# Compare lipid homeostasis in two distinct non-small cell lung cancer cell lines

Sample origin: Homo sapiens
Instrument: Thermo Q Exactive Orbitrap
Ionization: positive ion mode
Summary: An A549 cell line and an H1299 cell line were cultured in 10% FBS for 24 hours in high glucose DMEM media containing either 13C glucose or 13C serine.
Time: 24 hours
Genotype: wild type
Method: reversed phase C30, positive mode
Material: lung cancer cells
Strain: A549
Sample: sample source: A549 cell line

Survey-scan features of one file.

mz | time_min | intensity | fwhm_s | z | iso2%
672.526 | 18.99 | 2.6e5 | 41 | - | -
873.677 | 18.99 | 2.1e5 | 6 | 1 | -
392.291 | 18.99 | 2.1e5 | 5 | - | -
778.574 | 19.01 | 1.3e6 | 11 | - | -
774.542 | 19.01 | 1.2e6 | 9 | 1 | -
763.671 | 19.01 | 1.1e6 | 18 | - | -
737.647 | 19.01 | 8.2e5 | 11 | 1 | 89
1384.220 | 19.01 | 6.9e5 | 8 | 1 | 55
506.348 | 19.01 | 6.1e5 | 38 | - | -
741.659 | 19.01 | 5.8e5 | 10 | - | -
876.684 | 19.01 | 2.8e5 | 34 | - | -
849.667 | 19.01 | 2.3e5 | 10 | - | -
782.589 | 19.02 | 4.7e5 | 11 | - | -
1364.251 | 19.02 | 3.7e5 | 5 | 1 | -
420.347 | 19.02 | 2.2e5 | 17 | - | -
327.078 | 19.02 | 2.0e5 | 14 | - | -
940.634 | 19.02 | 2.0e5 | 13 | - | -
614.484 | 19.03 | 2.5e5 | 42 | - | -
719.617 | 19.05 | 3.7e5 | 15 | - | -
868.661 | 19.06 | 3.3e5 | 33 | - | -
711.640 | 19.06 | 2.2e5 | 14 | - | -
814.776 | 19.06 | 2.2e5 | 25 | - | -
733.582 | 19.08 | 2.6e5 | 12 | - | -
893.672 | 19.09 | 4.7e5 | 14 | 1 | 67
463.389 | 19.09 | 3.9e5 | 39 | - | -
801.642 | 19.09 | 3.7e5 | 5 | - | -
897.689 | 19.09 | 3.7e5 | 8 | - | -
808.623 | 19.09 | 3.3e5 | 4 | 1 | -
851.674 | 19.09 | 3.3e5 | 14 | 1 | 51
768.586 | 19.09 | 3.1e5 | 9 | - | -
772.692 | 19.09 | 2.8e5 | 50 | 1 | -
850.671 | 19.09 | 2.6e5 | 10 | - | -
890.662 | 19.09 | 2.4e5 | 9 | 1 | 96
809.664 | 19.09 | 2.3e5 | 4 | - | -
718.539 | 19.09 | 2.2e5 | 4 | - | -
848.663 | 19.09 | 2.2e5 | 9 | - | -
1000.875 | 19.09 | 2.2e5 | 3 | - | -
807.621 | 19.09 | 2.0e5 | 3 | - | -
729.671 | 19.11 | 8.8e5 | 40 | - | -
632.609 | 19.11 | 4.0e5 | 41 | - | -
823.649 | 19.11 | 3.7e5 | 8 | - | -
750.689 | 19.11 | 3.3e5 | 21 | - | -
507.351 | 19.11 | 2.5e5 | 25 | - | -
1258.534 | 19.12 | 3.3e5 | 11 | 2 | -
813.547 | 19.12 | 2.1e5 | 9 | - | -
392.264 | 19.13 | 2.7e5 | 40 | - | -
389.064 | 19.13 | 2.6e5 | 15 | - | -
717.563 | 19.13 | 2.2e5 | 5 | - | -
551.551 | 19.13 | 2.1e5 | 5 | - | -
725.397 | 19.15 | 6.2e5 | 5 | - | -
759.676 | 19.15 | 3.8e5 | 7 | - | -
1006.859 | 19.15 | 3.4e5 | 10 | - | -
629.551 | 19.15 | 2.8e5 | 7 | - | -
388.378 | 19.15 | 2.1e5 | 22 | - | -
587.551 | 19.16 | 7.5e5 | 57 | 1 | -
707.605 | 19.16 | 6.2e5 | 12 | - | -
589.566 | 19.16 | 3.8e5 | 23 | - | -
566.551 | 19.16 | 2.8e5 | 7 | - | -
1021.832 | 19.16 | 2.8e5 | 5 | - | -
750.543 | 19.16 | 2.2e5 | 8 | - | -
1368.383 | 19.18 | 3.3e5 | 6 | 1 | -
766.574 | 19.18 | 3.3e5 | 11 | - | -
739.704 | 19.18 | 2.5e5 | 4 | - | -
1397.416 | 19.18 | 2.4e5 | 3 | - | -
743.569 | 19.18 | 2.1e5 | 5 | - | -
837.616 | 19.19 | 3.0e5 | 4 | - | -
522.355 | 19.19 | 2.8e5 | 6 | - | -
382.316 | 19.19 | 2.7e5 | 20 | - | -
609.593 | 19.21 | 2.1e5 | 15 | - | -
824.666 | 19.22 | 5.6e5 | 16 | - | -
513.304 | 19.22 | 2.1e5 | 31 | - | -
789.693 | 19.23 | 1.3e6 | 8 | - | -
666.687 | 19.23 | 9.6e5 | 9 | 1 | 16
760.643 | 19.23 | 6.0e5 | 8 | - | -
804.592 | 19.23 | 2.7e5 | 8 | - | -
983.649 | 19.23 | 2.7e5 | 8 | 1 | -
816.715 | 19.23 | 2.5e5 | 14 | - | -
832.694 | 19.23 | 2.4e5 | 32 | - | -
673.588 | 19.23 | 2.3e5 | 15 | - | -
733.595 | 19.23 | 2.2e5 | 5 | - | -
835.628 | 19.23 | 2.0e5 | 6 | - | -
720.553 | 19.25 | 9.8e5 | 6 | 1 | -
698.652 | 19.25 | 8.6e5 | 30 | 1 | -
825.670 | 19.25 | 7.6e5 | 13 | - | -
828.680 | 19.25 | 5.4e5 | 16 | - | -
1583.249 | 19.25 | 4.9e5 | 8 | 1 | -
718.539 | 19.25 | 4.5e5 | 4 | - | -
582.581 | 19.25 | 3.8e5 | 5 | - | -
734.604 | 19.25 | 3.3e5 | 11 | 1 | -
1561.247 | 19.25 | 2.8e5 | 8 | - | -
823.706 | 19.25 | 2.6e5 | 13 | - | -
809.609 | 19.25 | 2.1e5 | 5 | - | -
1577.224 | 19.26 | 4.8e5 | 9 | 1 | -
1554.226 | 19.26 | 3.2e5 | 9 | 1 | -
732.592 | 19.26 | 2.8e5 | 8 | - | -
986.658 | 19.26 | 2.6e5 | 10 | - | -
1601.304 | 19.26 | 2.6e5 | 6 | - | -
694.718 | 19.26 | 2.4e5 | 15 | - | -
781.585 | 19.28 | 1.2e6 | 8 | 1 | -
1579.233 | 19.28 | 8.3e5 | 8 | 1 | 105
608.560 | 19.28 | 6.3e5 | 7 | 1 | -
1565.259 | 19.28 | 3.8e5 | 6 | - | -
1563.250 | 19.28 | 3.0e5 | 7 | - | -
1608.259 | 19.28 | 2.9e5 | 3 | - | -
1557.234 | 19.28 | 2.9e5 | 6 | - | -
1559.245 | 19.28 | 2.9e5 | 6 | - | -
1550.231 | 19.28 | 2.8e5 | 6 | - | -
1568.273 | 19.28 | 2.8e5 | 7 | 1 | -
1383.207 | 19.28 | 2.5e5 | 28 | - | -
829.582 | 19.28 | 2.2e5 | 18 | - | -
1599.302 | 19.28 | 2.1e5 | 6 | - | -
827.676 | 19.29 | 9.1e5 | 14 | - | -
815.711 | 19.29 | 4.3e5 | 7 | - | -
1534.179 | 19.29 | 4.2e5 | 7 | 1 | 85
1546.217 | 19.29 | 2.8e5 | 6 | 1 | 108
1573.286 | 19.29 | 2.5e5 | 6 | - | -
826.633 | 19.29 | 2.4e5 | 8 | - | -
1605.250 | 19.29 | 2.3e5 | 7 | - | -
763.628 | 19.30 | 1.0e6 | 4 | 1 | -
815.681 | 19.30 | 9.9e5 | 9 | 1 | 59
784.586 | 19.30 | 5.5e5 | 7 | 1 | -
1492.134 | 19.30 | 5.5e5 | 4 | 1 | 66
985.654 | 19.30 | 4.5e5 | 8 | - | -
1576.222 | 19.30 | 4.0e5 | 8 | - | -
819.691 | 19.30 | 2.9e5 | 6 | - | -
1508.179 | 19.30 | 2.7e5 | 3 | - | -
610.567 | 19.30 | 2.6e5 | 7 | - | -
829.683 | 19.32 | 7.2e5 | 17 | 1 | 75
822.660 | 19.32 | 7.0e5 | 15 | - | -
823.663 | 19.32 | 7.0e5 | 14 | - | -
826.672 | 19.32 | 5.4e5 | 19 | - | -
982.645 | 19.32 | 4.9e5 | 12 | - | -
823.603 | 19.32 | 4.7e5 | 5 | - | -
502.293 | 19.32 | 4.7e5 | 6 | - | -
817.719 | 19.32 | 3.1e5 | 6 | - | -
821.699 | 19.32 | 2.7e5 | 9 | - | -
716.559 | 19.33 | 1.2e6 | 6 | 1 | -
704.658 | 19.33 | 1.0e6 | 127 | 1 | -
822.601 | 19.33 | 4.9e5 | 9 | - | -
505.303 | 19.33 | 4.1e5 | 6 | - | -
833.696 | 19.33 | 4.0e5 | 13 | - | -
881.659 | 19.33 | 2.1e5 | 21 | - | -
755.702 | 19.35 | 9.2e5 | 6 | 1 | 16
800.760 | 19.35 | 8.2e5 | 8 | 1 | -
844.660 | 19.35 | 4.9e5 | 15 | - | -
384.295 | 19.36 | 2.0e5 | 13 | - | -
684.640 | 19.39 | 1.4e6 | 11 | - | -
796.587 | 19.39 | 1.3e6 | 7 | 1 | 45
845.664 | 19.39 | 6.5e5 | 15 | - | -
801.602 | 19.39 | 3.9e5 | 5 | - | -
735.733 | 19.39 | 3.0e5 | 9 | 1 | -
1016.924 | 19.39 | 2.3e5 | 12 | - | -
840.647 | 19.40 | 8.7e5 | 16 | 1 | 69
843.655 | 19.40 | 7.6e5 | 14 | - | -
692.703 | 19.40 | 3.0e5 | 9 | - | -
710.656 | 19.40 | 2.1e5 | 14 | - | -
847.669 | 19.42 | 3.9e5 | 9 | - | -
726.684 | 19.42 | 3.8e5 | 11 | 1 | -
766.574 | 19.42 | 3.1e5 | 7 | 1 | -
699.662 | 19.42 | 2.7e5 | 6 | - | -
787.747 | 19.42 | 2.2e5 | 17 | - | -
740.701 | 19.42 | 1.9e5 | 9 | - | -
879.653 | 19.43 | 9.1e5 | 42 | - | -
791.564 | 19.43 | 7.3e5 | 38 | 1 | -
789.665 | 19.43 | 4.4e5 | 9 | - | -
837.685 | 19.43 | 3.0e5 | 6 | - | -
826.573 | 19.43 | 2.7e5 | 13 | - | -
1177.905 | 19.43 | 2.3e5 | 15 | - | -
762.528 | 19.43 | 2.1e5 | 15 | - | -
833.652 | 19.43 | 2.1e5 | 13 | - | -
1443.403 | 19.45 | 3.1e5 | 5 | 1 | 109
859.683 | 19.45 | 2.0e5 | 6 | - | -
773.275 | 19.46 | 2.3e5 | 5 | - | -
851.623 | 19.46 | 2.1e5 | 35 | - | -
1472.432 | 19.46 | 2.1e5 | 3 | - | -
787.663 | 19.47 | 9.0e5 | 12 | - | -
772.274 | 19.49 | 2.5e5 | 4 | - | -
853.689 | 19.49 | 2.2e5 | 12 | - | -
799.738 | 19.49 | 2.1e5 | 29 | - | -
1384.219 | 19.49 | 2.1e5 | 27 | - | -
728.560 | 19.50 | 7.9e5 | 4 | - | -
718.574 | 19.50 | 7.7e5 | 4 | - | -
750.619 | 19.50 | 6.1e5 | 3 | - | -
836.617 | 19.50 | 5.9e5 | 5 | - | -
822.639 | 19.50 | 5.5e5 | 4 | - | -
734.569 | 19.50 | 4.8e5 | 4 | - | -
779.622 | 19.50 | 4.2e5 | 17 | 1 | -
803.630 | 19.50 | 4.1e5 | 4 | - | -
732.552 | 19.50 | 4.1e5 | 8 | - | -
1008.965 | 19.50 | 3.6e5 | 56 | - | -
866.663 | 19.50 | 3.1e5 | 12 | - | -
776.611 | 19.50 | 3.1e5 | 10 | - | -
796.711 | 19.50 | 2.5e5 | 19 | - | -
721.590 | 19.50 | 2.4e5 | 11 | - | -
855.697 | 19.50 | 2.1e5 | 11 | - | -
715.597 | 19.50 | 2.1e5 | 18 | - | -
811.703 | 19.52 | 3.9e5 | 31 | - | -
734.696 | 19.52 | 2.6e5 | 21 | - | -
851.679 | 19.52 | 2.5e5 | 14 | - | -
757.583 | 19.53 | 1.2e6 | 7 | 1 | -
624.641 | 19.53 | 3.5e5 | 5 | - | -
870.677 | 19.53 | 2.5e5 | 13 | - | -
871.680 | 19.53 | 2.4e5 | 17 | - | -
756.584 | 19.55 | 7.7e5 | 14 | - | -
759.592 | 19.55 | 5.7e5 | 6 | - | -
776.556 | 19.55 | 3.6e5 | 8 | 1 | -
761.654 | 19.56 | 7.3e5 | 10 | - | -
873.687 | 19.56 | 2.3e5 | 17 | - | -
872.684 | 19.56 | 2.2e5 | 14 | - | -
804.589 | 19.57 | 4.6e5 | 5 | 1 | -
575.320 | 19.57 | 2.6e5 | 80 | - | -
829.681 | 19.59 | 7.8e5 | 10 | 1 | -
655.613 | 19.60 | 6.6e5 | 7 | 1 | -
635.646 | 19.60 | 3.3e5 | 6 | - | -
752.558 | 19.62 | 1.4e6 | 3 | - | -
729.671 | 19.62 | 8.5e5 | 33 | - | -
769.558 | 19.62 | 8.0e5 | 3 | - | -
812.613 | 19.62 | 5.8e5 | 4 | - | -
1385.223 | 19.62 | 2.5e5 | 18 | - | -
791.734 | 19.63 | 2.7e5 | 20 | - | -
408.311 | 19.63 | 2.0e5 | 11 | - | -
798.600 | 19.65 | 9.5e5 | 6 | 1 | 31
554.551 | 19.65 | 6.1e5 | 8 | 1 | -
801.608 | 19.65 | 2.7e5 | 6 | - | -
828.648 | 19.66 | 2.5e5 | 12 | - | -
812.706 | 19.66 | 2.5e5 | 28 | - | -
758.599 | 19.66 | 2.3e5 | 13 | - | -
505.509 | 19.67 | 2.0e5 | 41 | - | -
998.924 | 19.69 | 5.2e5 | 9 | 1 | -
805.640 | 19.69 | 5.1e5 | 11 | - | -
740.607 | 19.69 | 4.0e5 | 7 | - | -
807.647 | 19.69 | 3.7e5 | 9 | - | -
707.570 | 19.69 | 3.4e5 | 6 | 1 | -
715.599 | 19.69 | 3.0e5 | 11 | 1 | -
704.560 | 19.69 | 3.0e5 | 6 | - | -
1282.126 | 19.69 | 2.8e5 | 4 | 1 | -
804.636 | 19.69 | 2.3e5 | 13 | - | -
971.894 | 19.69 | 1.9e5 | 14 | - | -
802.631 | 19.70 | 7.7e5 | 13 | - | -
741.612 | 19.70 | 5.4e5 | 7 | - | -
753.560 | 19.70 | 4.6e5 | 9 | - | -
806.606 | 19.70 | 4.3e5 | 9 | 1 | -
742.616 | 19.70 | 4.2e5 | 9 | - | -
774.539 | 19.70 | 2.9e5 | 11 | - | -
897.655 | 19.70 | 2.6e5 | 38 | - | -
713.589 | 19.70 | 2.4e5 | 5 | - | -
450.285 | 19.70 | 2.1e5 | 32 | - | -
906.260 | 19.72 | 9.7e5 | 5 | 1 | 68
743.619 | 19.72 | 5.0e5 | 8 | 1 | 69
1517.422 | 19.72 | 2.8e5 | 4 | 1 | -
739.604 | 19.73 | 3.8e5 | 9 | - | -
526.317 | 19.73 | 2.0e5 | 37 | - | -
752.556 | 19.75 | 1.0e6 | 9 | - | -
749.748 | 19.75 | 6.5e5 | 7 | 1 | -
773.655 | 19.75 | 4.2e5 | 9 | 1 | -
848.653 | 19.76 | 5.1e5 | 13 | 1 | -
806.645 | 19.76 | 3.7e5 | 9 | - | -
771.725 | 19.76 | 2.9e5 | 7 | - | -
612.557 | 19.76 | 2.4e5 | 8 | - | -
825.685 | 19.76 | 2.3e5 | 12 | - | -
615.566 | 19.77 | 4.1e5 | 5 | - | -
342.299 | 19.77 | 2.4e5 | 8 | - | -
638.572 | 19.77 | 2.0e5 | 9 | - | -
541.335 | 19.79 | 4.8e5 | 32 | - | -
339.345 | 19.79 | 3.2e5 | 70 | - | -
802.572 | 19.79 | 2.4e5 | 7 | - | -
679.576 | 19.79 | 2.0e5 | 20 | - | -
794.604 | 19.79 | 2.0e5 | 8 | - | -
946.899 | 19.80 | 3.0e5 | 11 | - | -
800.663 | 19.82 | 5.2e5 | 8 | - | -
822.640 | 19.82 | 5.1e5 | 9 | 1 | -
808.686 | 19.82 | 2.2e5 | 4 | - | -
782.652 | 19.83 | 4.1e5 | 7 | 1 | -
478.389 | 19.83 | 2.0e5 | 9 | - | -
829.679 | 19.87 | 8.8e5 | 9 | - | -
801.684 | 19.87 | 4.3e5 | 7 | - | -
846.650 | 19.87 | 2.0e5 | 8 | - | -
783.607 | 19.89 | 2.7e5 | 5 | - | -
1312.192 | 19.89 | 2.3e5 | 21 | - | -
695.644 | 19.89 | 2.2e5 | 13 | - | -
752.557 | 19.90 | 6.1e5 | 4 | - | -
847.292 | 19.90 | 3.9e5 | 4 | - | -
846.292 | 19.90 | 3.7e5 | 4 | - | -
838.676 | 19.92 | 5.1e5 | 9 | 1 | 38
761.663 | 19.92 | 4.2e5 | 9 | - | -
646.632 | 19.92 | 2.4e5 | 37 | - | -
818.590 | 19.92 | 2.1e5 | 31 | - | -
798.690 | 19.92 | 2.0e5 | 6 | - | -
400.254 | 19.92 | 1.9e5 | 17 | - | -
1032.946 | 19.93 | 2.2e5 | 31 | - | -
863.658 | 19.94 | 1.2e6 | 8 | 1 | -
386.342 | 19.94 | 1.1e6 | 9 | 1 | -
831.743 | 19.94 | 1.0e6 | 8 | 1 | 40
748.621 | 19.94 | 9.0e5 | 10 | - | -
751.632 | 19.94 | 8.2e5 | 12 | 1 | 45
708.733 | 19.94 | 7.5e5 | 7 | 1 | -
1338.253 | 19.94 | 7.2e5 | 4 | 1 | 61
749.624 | 19.94 | 7.1e5 | 6 | - | -
722.750 | 19.94 | 6.0e5 | 5 | 1 | -
779.714 | 19.94 | 5.4e5 | 7 | 1 | -
843.693 | 19.94 | 5.2e5 | 8 | - | -
691.611 | 19.94 | 4.7e5 | 9 | 1 | -
403.368 | 19.94 | 3.8e5 | 9 | - | -
579.582 | 19.94 | 3.2e5 | 5 | - | -
757.649 | 19.94 | 3.0e5 | 15 | - | -
781.727 | 19.94 | 2.6e5 | 8 | - | -
706.717 | 19.94 | 2.5e5 | 8 | - | -
777.647 | 19.96 | 1.3e6 | 12 | 1 | 39
824.652 | 19.96 | 5.7e5 | 12 | 1 | -
756.698 | 19.96 | 5.6e5 | 14 | 1 | -
841.687 | 19.96 | 3.8e5 | 7 | - | -
778.615 | 19.96 | 3.3e5 | 10 | - | -
1591.436 | 19.96 | 2.9e5 | 5 | - | -
785.674 | 19.96 | 2.8e5 | 13 | - | -
680.703 | 19.96 | 2.7e5 | 5 | - | -
798.782 | 19.96 | 2.5e5 | 11 | - | -
789.722 | 19.96 | 2.4e5 | 34 | - | -
442.338 | 19.96 | 2.3e5 | 20 | - | -
903.654 | 19.96 | 2.3e5 | 8 | - | -
851.639 | 19.97 | 8.3e5 | 9 | 1 | 33
800.618 | 19.97 | 4.9e5 | 13 | 1 | -
953.864 | 19.97 | 3.6e5 | 7 | 1 | -
746.326 | 19.97 | 3.4e5 | 4 | - | -
850.667 | 19.97 | 3.1e5 | 16 | - | -
835.757 | 19.97 | 2.4e5 | 11 | - | -
724.729 | 19.97 | 2.1e5 | 57 | - | -
646.612 | 19.99 | 3.9e5 | 5 | 1 | -
1593.438 | 19.99 | 3.6e5 | 5 | 1 | -
694.496 | 19.99 | 2.4e5 | 5 | - | -
648.622 | 19.99 | 2.2e5 | 6 | - | -
327.078 | 19.99 | 2.2e5 | 15 | - | -
777.611 | 20.00 | 4.3e5 | 13 | - | -
850.631 | 20.00 | 2.6e5 | 9 | - | -
548.426 | 20.00 | 2.0e5 | 26 | - | -
774.601 | 20.02 | 1.1e6 | 11 | 1 | 35
753.429 | 20.02 | 2.5e5 | 6 | - | -
417.377 | 20.02 | 2.0e5 | 26 | - | -
492.404 | 20.02 | 2.0e5 | 6 | - | -
853.701 | 20.02 | 1.9e5 | 10 | - | -
782.604 | 20.03 | 6.3e5 | 8 | 1 | -
848.684 | 20.03 | 4.9e5 | 13 | - | -
779.618 | 20.03 | 4.2e5 | 9 | 1 | -
784.670 | 20.03 | 2.9e5 | 11 | - | -
754.740 | 20.03 | 2.3e5 | 13 | - | -
762.594 | 20.03 | 2.0e5 | 7 | - | -
842.662 | 20.04 | 1.0e6 | 15 | - | -
845.672 | 20.04 | 7.5e5 | 14 | - | -
846.679 | 20.04 | 6.8e5 | 9 | - | -
844.669 | 20.04 | 5.7e5 | 14 | - | -
849.686 | 20.04 | 5.4e5 | 12 | - | -
744.590 | 20.04 | 3.4e5 | 17 | - | -
785.615 | 20.04 | 3.3e5 | 7 | - | -
1027.913 | 20.04 | 3.0e5 | 8 | - | -
892.679 | 20.04 | 2.6e5 | 9 | - | -
996.909 | 20.04 | 2.2e5 | 12 | - | -
796.582 | 20.04 | 2.1e5 | 11 | - | -
904.694 | 20.04 | 2.1e5 | 9 | - | -
783.736 | 20.06 | 7.2e5 | 9 | 1 | -
840.705 | 20.06 | 5.1e5 | 9 | - | -
696.648 | 20.06 | 2.8e5 | 15 | - | -
812.662 | 20.06 | 2.1e5 | 14 | - | -
847.681 | 20.07 | 8.1e5 | 12 | - | -
828.791 | 20.07 | 6.4e5 | 8 | 1 | -
831.697 | 20.07 | 6.0e5 | 13 | 1 | 70
740.700 | 20.07 | 5.6e5 | 16 | - | -
980.278 | 20.07 | 5.1e5 | 6 | - | -
981.280 | 20.07 | 5.1e5 | 5 | 1 | 62
809.741 | 20.07 | 4.4e5 | 7 | - | -
695.644 | 20.07 | 3.5e5 | 25 | - | -
868.679 | 20.07 | 3.1e5 | 22 | - | -
982.861 | 20.07 | 2.8e5 | 43 | - | -
763.765 | 20.07 | 2.6e5 | 5 | - | -
899.704 | 20.07 | 2.4e5 | 10 | - | -
722.527 | 20.07 | 2.0e5 | 7 | - | -
818.654 | 20.09 | 1.0e6 | 14 | - | -
805.729 | 20.09 | 6.8e5 | 10 | 1 | 74
830.690 | 20.09 | 4.8e5 | 22 | - | -
828.689 | 20.09 | 4.5e5 | 11 | - | -
803.673 | 20.09 | 4.5e5 | 10 | 1 | -
812.705 | 20.09 | 3.8e5 | 11 | - | -
811.747 | 20.09 | 3.7e5 | 7 | 1 | -
826.681 | 20.09 | 3.5e5 | 9 | - | -
839.701 | 20.10 | 9.1e5 | 9 | - | -
825.623 | 20.10 | 5.9e5 | 7 | 1 | 39
824.617 | 20.10 | 5.1e5 | 6 | - | -
872.692 | 20.10 | 2.9e5 | 21 | - | -
871.688 | 20.10 | 2.4e5 | 24 | - | -
801.675 | 20.10 | 2.3e5 | 9 | - | -
819.658 | 20.12 | 1.2e6 | 15 | 1 | 106
823.672 | 20.12 | 6.9e5 | 13 | 1 | 44
843.664 | 20.12 | 5.3e5 | 9 | - | -
961.832 | 20.12 | 3.8e5 | 9 | - | -
873.695 | 20.12 | 2.9e5 | 16 | 1 | -
796.653 | 20.12 | 2.6e5 | 7 | 1 | -
741.707 | 20.12 | 2.6e5 | 14 | - | -
835.710 | 20.12 | 2.4e5 | 15 | - | -
810.746 | 20.12 | 2.0e5 | 9 | - | -
817.651 | 20.13 | 9.8e5 | 11 | - | -
827.685 | 20.13 | 4.9e5 | 12 | - | -
807.688 | 20.13 | 3.1e5 | 13 | - | -
